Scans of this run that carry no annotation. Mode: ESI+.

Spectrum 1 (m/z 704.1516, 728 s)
-----
pk 394.2457 444
pk 452.2907 413
pk 467.3105 582
pk 475.2893 439
pk 481.3024 497
pk 533.3315 519
pk 686.8004 566
pk 690.1368 947
pk 690.4709 1000
-----

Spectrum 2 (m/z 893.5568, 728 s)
-----
pk 539.2431 1000
pk 540.2468 384
pk 541.2493 61
pk 615.2602 311
pk 616.2645 122
pk 893.5574 431
-----

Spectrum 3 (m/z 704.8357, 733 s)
-----
pk 117.0916 490
pk 157.1046 279
pk 409.2636 306
pk 423.2576 259
pk 447.2952 303
pk 468.8146 259
pk 476.2898 269
pk 481.3031 299
pk 505.3374 323
pk 525.3496 306
pk 533.3352 473
pk 687.4748 279
pk 690.1398 408
pk 690.4715 1000
-----

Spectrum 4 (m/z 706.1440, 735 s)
-----
pk 197.1176 16
pk 255.1565 15
pk 313.1994 17
pk 351.7267 15
pk 371.2455 15
pk 380.2527 21
pk 389.2528 27
pk 394.2430 24
pk 409.2698 40
pk 423.2652 27
pk 438.2840 33
pk 447.3026 19
pk 448.2938 19
pk 467.3141 20
pk 467.8167 16
pk 496.3190 35
pk 505.3376 21
pk 525.3533 32
pk 539.3624 30
pk 554.3804 28
pk 554.8807 16
pk 563.3756 16
pk 583.3947 15
pk 603.4056 17
pk 621.4049 22
pk 679.4691 28
pk 687.1313 18
pk 690.1243 24
pk 690.4800 17
pk 698.5010 14
pk 706.1484 1000
-----

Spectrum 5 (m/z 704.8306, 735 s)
-----
pk 157.1065 438
pk 322.1978 326
pk 331.2118 326
pk 371.7432 314
pk 380.2469 661
pk 409.2687 446
pk 423.2694 521
pk 429.2820 388
pk 438.2958 723
pk 438.7769 360
pk 447.3011 570
pk 448.3010 360
pk 467.3085 1000
pk 467.8179 376
pk 481.3076 326
pk 496.3273 455
pk 525.8489 463
pk 539.3545 322
pk 554.3774 380
pk 563.3723 446
pk 583.3962 426
pk 591.3806 426
pk 621.4147 335
pk 679.4692 360
pk 690.1307 628
pk 690.8004 785
-----

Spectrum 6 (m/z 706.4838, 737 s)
-----
pk 99.0815 11
pk 117.0878 13
pk 175.1346 11
pk 186.1238 11
pk 313.1985 12
pk 350.2211 13
pk 351.2310 11
pk 371.2406 14
pk 380.2514 19
pk 389.2512 20
pk 409.2653 22
pk 409.7704 14
pk 429.2802 11
pk 437.2805 11
pk 438.2855 31
pk 438.7890 13
pk 447.2977 21
pk 467.3107 28
pk 468.3247 11
pk 496.3267 21
pk 496.8262 19
pk 505.3423 11
pk 525.3230 13
pk 554.3693 19
pk 563.3781 13
pk 621.4153 15
pk 679.4666 20
pk 690.1285 12
pk 706.4852 1000
-----

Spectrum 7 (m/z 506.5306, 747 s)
-----
pk 254.2471 101
pk 506.5306 1000
-----

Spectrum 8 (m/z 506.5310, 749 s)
-----
pk 132.9880 84
pk 135.0004 77
pk 254.2473 135
pk 504.5557 52
pk 506.5299 1000
-----

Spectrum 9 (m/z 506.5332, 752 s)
-----
pk 254.2520 96
pk 503.2835 63
pk 503.3599 44
pk 506.5315 1000
-----

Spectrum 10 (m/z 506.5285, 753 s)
-----
pk 254.2503 104
pk 506.5299 1000
-----

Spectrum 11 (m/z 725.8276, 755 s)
-----
pk 447.2983 54
pk 467.3151 46
pk 597.4835 82
pk 685.4390 75
pk 706.4766 41
pk 709.8013 41
pk 723.4951 61
pk 725.8320 1000
-----

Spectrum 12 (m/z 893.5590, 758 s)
-----
pk 539.2433 1000
pk 540.2465 295
pk 541.2493 63
pk 583.2305 55
pk 614.2521 43
pk 615.2598 550
pk 616.2645 200
pk 617.2684 42
pk 893.5583 774
-----

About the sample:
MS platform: maXis
This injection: method: C18 RP-UHPLC positive maXis; run type: blank
Project: GFOP - Food - Plate16 fruit/veg
